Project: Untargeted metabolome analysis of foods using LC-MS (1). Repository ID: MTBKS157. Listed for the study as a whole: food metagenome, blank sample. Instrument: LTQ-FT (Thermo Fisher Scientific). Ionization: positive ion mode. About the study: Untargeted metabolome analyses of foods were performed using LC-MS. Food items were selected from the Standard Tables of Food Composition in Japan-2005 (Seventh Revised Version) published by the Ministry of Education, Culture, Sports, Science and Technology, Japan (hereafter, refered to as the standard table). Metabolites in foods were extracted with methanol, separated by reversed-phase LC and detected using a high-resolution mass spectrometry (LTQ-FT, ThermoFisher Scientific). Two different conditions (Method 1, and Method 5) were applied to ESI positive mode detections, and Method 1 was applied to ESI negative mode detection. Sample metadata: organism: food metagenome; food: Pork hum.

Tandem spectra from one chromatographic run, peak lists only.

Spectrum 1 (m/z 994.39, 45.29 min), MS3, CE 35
919.80 100
910.73 18
884.26 30
875.77 23
875.04 39
819.73 33
755.61 10
746.56 10
583.40 12
478.32 11

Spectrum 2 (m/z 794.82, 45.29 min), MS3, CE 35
774.39 10
703.47 16
702.82 17
663.35 21
492.26 16
396.41 10
395.12 100
367.49 40
297.24 10
296.12 72

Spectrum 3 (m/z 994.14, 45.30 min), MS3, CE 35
945.65 11
919.56 100
910.59 21
908.68 16
884.22 28
875.12 94
819.48 36
755.56 43
746.45 26
583.56 23

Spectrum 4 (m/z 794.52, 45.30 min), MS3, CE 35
758.23 8
663.48 6
519.34 8
492.33 9
485.75 7
428.50 6
395.39 100
367.43 14
296.11 60
268.21 12

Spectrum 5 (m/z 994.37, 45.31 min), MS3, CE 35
919.83 100
910.77 16
909.56 12
884.31 30
875.78 31
875.06 37
819.71 29
755.65 30
746.73 15
583.46 11

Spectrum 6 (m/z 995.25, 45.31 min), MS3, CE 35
985.71 12
976.80 19
920.73 45
920.02 100
911.10 18
884.77 62
875.82 63
820.21 33
755.93 12
747.24 19

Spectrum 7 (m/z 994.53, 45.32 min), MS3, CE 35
920.10 100
911.06 20
885.06 16
884.35 34
875.89 51
875.28 54
756.02 23
747.02 22
583.45 12
478.45 13

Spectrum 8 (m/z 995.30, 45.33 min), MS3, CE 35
920.77 28
920.07 100
911.04 18
884.61 17
876.13 21
875.47 54
820.15 29
756.59 16
748.13 14
746.84 21

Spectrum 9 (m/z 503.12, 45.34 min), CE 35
256.09 50
255.09 100

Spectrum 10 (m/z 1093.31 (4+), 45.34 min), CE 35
1992.69 31
1968.32 20
1379.74 100
1330.66 95
1247.30 19
1175.26 25
1060.86 22
1059.83 88
1055.25 27
1035.09 37

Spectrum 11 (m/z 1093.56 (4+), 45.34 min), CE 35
1988.68 19
1379.87 100
1331.03 54
1330.27 29
1247.55 22
1175.21 14
1059.94 86
1055.48 25
1035.28 60
994.04 13

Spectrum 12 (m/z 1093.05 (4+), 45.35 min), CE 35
1991.11 34
1988.79 26
1986.50 30
1977.49 18
1952.35 42
1379.55 100
1330.52 19
1247.14 28
1059.70 50
1034.82 43

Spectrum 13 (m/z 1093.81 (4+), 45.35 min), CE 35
1981.71 25
1940.04 57
1893.63 41
1833.17 35
1380.27 63
1379.67 27
1330.91 82
1060.09 100
1055.78 35
1035.31 60

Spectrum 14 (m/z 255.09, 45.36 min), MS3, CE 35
255.09 12
238.17 19
236.98 17
228.16 39
227.10 83
200.05 44
199.02 100
145.20 12
138.04 18
136.92 67

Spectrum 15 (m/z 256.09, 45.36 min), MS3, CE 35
256.22 9
238.03 23
228.05 100
227.15 20
210.98 9
200.02 89
199.15 9
182.19 10
138.09 12
136.97 12

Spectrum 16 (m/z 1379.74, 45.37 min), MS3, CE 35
1354.26 48
1295.91 100
1261.59 65
1260.34 66
1103.54 99
1068.91 89
1013.28 38
966.37 49
929.60 41
808.15 36

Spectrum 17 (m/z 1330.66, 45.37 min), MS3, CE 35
1309.36 100
1295.98 44
1285.01 43
1282.51 55
1264.43 52
1247.22 80
1208.92 48
1198.96 41
668.02 47
476.87 43

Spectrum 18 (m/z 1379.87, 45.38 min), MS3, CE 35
1364.66 72
1361.48 54
1359.83 50
1354.84 52
1271.26 90
1245.93 91
1232.68 75
1138.67 79
1069.88 100
829.03 58

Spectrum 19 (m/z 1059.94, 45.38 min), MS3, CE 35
1043.53 55
1042.49 35
1031.42 41
1022.69 100
1014.10 72
1005.89 61
999.15 51
985.41 57
929.86 34
782.28 51

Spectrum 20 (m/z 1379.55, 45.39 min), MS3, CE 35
1348.39 30
1316.38 47
1313.06 64
1168.19 37
1056.06 33
1013.08 60
979.77 29
958.58 26
910.33 27
903.39 100

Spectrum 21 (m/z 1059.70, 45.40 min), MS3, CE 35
1043.91 100
1026.89 74
960.59 65
912.40 33
387.15 22

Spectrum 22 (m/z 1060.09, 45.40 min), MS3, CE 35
1046.33 84
1030.52 72
1025.76 47
993.61 76
987.15 67
961.91 76
929.56 100
838.86 53
635.90 68
584.34 54

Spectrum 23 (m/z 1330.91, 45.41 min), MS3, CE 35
1241.39 59
1223.50 46
1209.01 51
1183.40 100
1173.85 31
1025.60 28
867.47 28
827.42 39
816.71 25
652.51 25

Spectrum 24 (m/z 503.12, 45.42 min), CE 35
255.05 100

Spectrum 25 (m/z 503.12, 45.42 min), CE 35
256.08 100
255.08 97

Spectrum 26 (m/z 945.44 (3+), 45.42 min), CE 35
1999.80 31
1997.11 22
1995.36 39
1994.28 46
1992.52 79
1983.96 18
1942.55 40
1893.24 25
1210.59 100
1201.59 14

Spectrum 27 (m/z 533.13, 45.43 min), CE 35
285.12 100

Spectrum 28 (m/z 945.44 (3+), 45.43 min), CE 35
1994.13 9
1984.78 6
1977.36 6
1968.80 19
1937.27 8
1315.92 12
1210.80 100
1201.73 18
1145.14 6
415.24 9

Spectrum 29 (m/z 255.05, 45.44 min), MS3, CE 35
255.20 9
237.13 16
227.12 53
210.46 6
199.08 100
145.05 8
136.89 49

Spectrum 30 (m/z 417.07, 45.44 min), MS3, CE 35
255.17 100
197.25 6
185.94 12

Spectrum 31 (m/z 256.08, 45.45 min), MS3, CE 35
256.16 15
238.07 36
228.09 56
210.01 7
200.15 100
199.06 17
168.96 8
146.05 9
137.98 16
137.02 24

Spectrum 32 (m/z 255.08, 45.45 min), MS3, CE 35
238.15 11
237.16 19
228.13 53
227.07 47
200.05 41
199.14 100
145.08 10
138.00 15
137.03 53
129.12 5

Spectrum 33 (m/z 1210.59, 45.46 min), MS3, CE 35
1192.76 100
1191.73 24
1184.14 35
1179.67 52
1148.27 37
1094.78 52
1066.06 29
966.17 42
589.32 22
534.21 38

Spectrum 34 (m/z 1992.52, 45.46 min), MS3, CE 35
1987.00 21
1984.68 18
1983.01 9
1960.33 23
1955.17 35
1923.23 100
1911.18 9
1886.66 48
1784.33 21
1765.67 34

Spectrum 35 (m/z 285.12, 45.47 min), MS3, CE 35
270.14 100
257.15 14
229.16 16
225.06 13
166.96 6
145.04 8

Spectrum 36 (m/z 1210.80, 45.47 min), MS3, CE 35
1192.80 100
1183.55 28
1157.09 11
1154.07 9
1096.08 9
1077.52 8
1068.73 12
1065.00 10
993.00 11
534.26 9

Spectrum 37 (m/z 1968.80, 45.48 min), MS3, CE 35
1960.24 12
1954.72 30
1951.71 27
1942.54 17
1932.61 90
1929.20 15
1920.08 10
1913.43 100
1912.26 28
1897.36 20

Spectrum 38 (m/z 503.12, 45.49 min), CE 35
255.07 100

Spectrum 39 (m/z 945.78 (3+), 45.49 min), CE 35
1985.67 100
1980.72 41
1974.88 80
1972.70 99
1953.20 30
1937.53 42
1921.58 34
1919.66 50
1909.78 45
1210.58 60

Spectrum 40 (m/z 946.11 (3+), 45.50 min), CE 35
1992.38 6
1957.27 7
1315.76 12
1210.75 100
1202.27 9
1201.59 10
415.34 8

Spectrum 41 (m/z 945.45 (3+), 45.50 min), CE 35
1998.45 100
1994.23 5
1993.28 31
1991.26 9
1989.04 10
1973.09 14
1965.65 61
1952.34 6
1939.07 23
1912.71 5

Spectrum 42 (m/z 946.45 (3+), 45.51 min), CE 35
1995.21 10
1316.00 15
1211.68 11
1210.88 100
1201.88 16
415.34 9

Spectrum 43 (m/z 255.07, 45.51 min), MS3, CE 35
255.16 8
237.23 30
227.09 68
211.09 5
199.12 100
193.19 5
185.23 7
171.07 7
145.04 12
136.97 48

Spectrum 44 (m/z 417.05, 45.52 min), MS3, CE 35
380.38 18
255.15 100

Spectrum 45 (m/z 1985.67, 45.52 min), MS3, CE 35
1979.29 38
1978.28 100
1974.70 44
1972.15 59
1970.27 41
1968.94 64
1959.53 64
1952.61 45
1907.38 99
1864.71 42

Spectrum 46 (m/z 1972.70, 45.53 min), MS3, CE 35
1966.91 59
1962.62 57
1961.64 68
1960.04 60
1958.48 61
1951.47 100
1941.19 36
1935.63 26
1931.50 27
1887.10 43

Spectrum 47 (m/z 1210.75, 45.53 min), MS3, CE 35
1192.75 100
1183.89 44
1166.04 7
1154.26 8
1153.42 14
1146.56 10
1136.14 8
1135.44 9
1080.69 8
1075.64 12

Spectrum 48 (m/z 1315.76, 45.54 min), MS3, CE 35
1153.83 97
1144.60 100
666.20 22
526.63 56

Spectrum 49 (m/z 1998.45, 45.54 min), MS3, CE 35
1998.79 29
1995.76 37
1992.26 49
1978.57 30
1977.44 82
1969.97 71
1961.74 68
1940.74 51
1905.55 25
1876.53 100

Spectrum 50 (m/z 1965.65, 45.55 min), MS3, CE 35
1951.67 7
1945.12 11
1942.23 7
1932.93 22
1931.54 100
1914.91 7
1903.60 10
1893.97 8
1884.76 6
1882.82 10

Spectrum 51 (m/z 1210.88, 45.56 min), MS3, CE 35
1193.16 100
1192.52 94
1170.82 25
1157.76 26
1148.73 19
1144.53 32
1136.83 20
1087.47 25
1042.79 26
605.15 19

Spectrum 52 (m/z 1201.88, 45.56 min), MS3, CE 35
1187.78 19
1184.20 100
1171.07 34
1166.25 41
1040.15 38
969.37 35
922.36 19
920.31 24
860.49 22
731.49 33

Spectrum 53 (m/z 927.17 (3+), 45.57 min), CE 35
1989.10 4
1961.28 4
1177.29 9
1127.78 21
1078.32 100
850.77 24
625.43 6
607.35 8
508.16 4

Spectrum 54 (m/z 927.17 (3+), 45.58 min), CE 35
1997.72 8
1995.57 7
1994.27 8
1127.93 38
1078.85 100
1078.10 77
850.86 39
625.45 9
607.31 12
508.26 7

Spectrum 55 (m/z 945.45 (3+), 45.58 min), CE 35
1998.23 20
1996.78 13
1990.33 38
1987.10 17
1979.70 38
1972.62 67
1923.02 19
1315.68 16
1210.59 100
1201.70 21

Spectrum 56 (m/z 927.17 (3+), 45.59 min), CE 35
1998.60 9
1991.16 4
1989.35 32
1934.51 7
1177.13 8
1127.57 21
1078.14 100
850.59 22
625.38 7
607.39 9

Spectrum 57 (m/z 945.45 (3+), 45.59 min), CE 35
1999.77 11
1996.68 16
1993.36 7
1970.56 6
1962.40 5
1315.79 9
1210.80 100
1201.81 19
845.44 4
415.26 11

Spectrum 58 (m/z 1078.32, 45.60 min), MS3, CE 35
1020.79 100
1011.86 5
985.34 15

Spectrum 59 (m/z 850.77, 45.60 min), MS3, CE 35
828.36 84
812.00 100
809.21 45
784.68 51
746.30 44
719.20 57
455.40 49
395.77 56
395.13 47
367.35 51

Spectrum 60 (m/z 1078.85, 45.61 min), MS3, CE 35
1021.74 9
1020.86 100
985.34 15
